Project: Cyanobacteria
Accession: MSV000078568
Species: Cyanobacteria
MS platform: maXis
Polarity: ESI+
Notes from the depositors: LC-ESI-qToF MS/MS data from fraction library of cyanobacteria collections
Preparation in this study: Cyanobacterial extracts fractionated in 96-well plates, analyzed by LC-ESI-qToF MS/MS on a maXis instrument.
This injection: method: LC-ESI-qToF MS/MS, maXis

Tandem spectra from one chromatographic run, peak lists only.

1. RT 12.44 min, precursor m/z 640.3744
209.0397 = 0.451
226.9515 = 1.000
259.1078 = 0.495
296.9987 = 0.514
301.2184 = 0.469
327.1789 = 0.469
427.2776 = 0.469
471.1300 = 0.441
570.3268 = 0.892
573.1511 = 0.495
637.3739 = 0.604
637.4567 = 0.486
638.4718 = 0.541
638.6732 = 0.469

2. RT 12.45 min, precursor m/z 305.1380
71.9463 = 0.696
113.0566 = 0.544
151.9761 = 0.532
212.2280 = 0.468
222.8182 = 0.506
236.9895 = 0.557
281.9308 = 0.532
302.1355 = 0.519
303.1089 = 1.000
303.1351 = 0.392
303.1800 = 0.633
303.2608 = 0.468

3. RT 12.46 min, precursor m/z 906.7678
158.9647 = 0.124
226.9514 = 1.000
227.9509 = 0.133
430.9180 = 0.191
494.5623 = 0.172
498.9124 = 0.281
538.2717 = 0.118
566.2526 = 0.127
634.8715 = 0.238
711.3755 = 0.139
770.8532 = 0.292
816.5879 = 0.139
903.5581 = 0.257
904.5599 = 0.223

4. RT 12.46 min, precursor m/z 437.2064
142.9391 = 0.311
232.0797 = 0.326
233.1208 = 0.319
300.9666 = 0.304
301.1712 = 0.297
304.2805 = 0.304
315.1663 = 0.355
320.8576 = 0.391
336.6647 = 0.319
371.1629 = 0.703
376.2665 = 0.348
430.9070 = 0.311
434.2863 = 1.000
435.2932 = 0.631

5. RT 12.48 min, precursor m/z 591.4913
184.8873 = 0.433
236.9772 = 0.509
252.8903 = 0.606
269.9937 = 0.452
385.2012 = 0.644
387.8657 = 0.452
428.2877 = 0.490
435.2928 = 0.529
447.5390 = 0.683
459.8953 = 0.654
525.2789 = 0.548
589.4031 = 0.980
589.4339 = 1.000
589.7419 = 0.500

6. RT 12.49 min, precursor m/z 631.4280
90.9746 = 0.105
142.9402 = 0.167
158.9650 = 0.590
226.9520 = 1.000
294.9414 = 0.151
362.9261 = 0.872
381.2159 = 0.103
430.9120 = 0.598
498.9000 = 0.167
566.1143 = 0.125
566.8960 = 0.111
598.9016 = 0.105
628.3715 = 0.142
629.4527 = 0.157

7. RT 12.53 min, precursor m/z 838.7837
158.9537 = 0.153
159.9556 = 0.083
226.9373 = 1.000
362.9034 = 0.179
430.8875 = 0.340
498.8661 = 0.183
504.9023 = 0.086
566.8529 = 0.570
568.8475 = 0.070
634.8377 = 0.111
702.8149 = 0.414
767.4125 = 0.076
835.6196 = 0.087
838.7873 = 0.079

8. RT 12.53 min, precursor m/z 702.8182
142.9363 = 0.091
150.1246 = 0.074
158.9533 = 0.574
159.9531 = 0.061
226.9381 = 0.962
294.9216 = 0.119
362.9027 = 0.374
430.8849 = 1.000
498.8658 = 0.156
566.8552 = 0.211
631.4249 = 0.062
633.4374 = 0.062
634.8320 = 0.094
700.5001 = 0.061
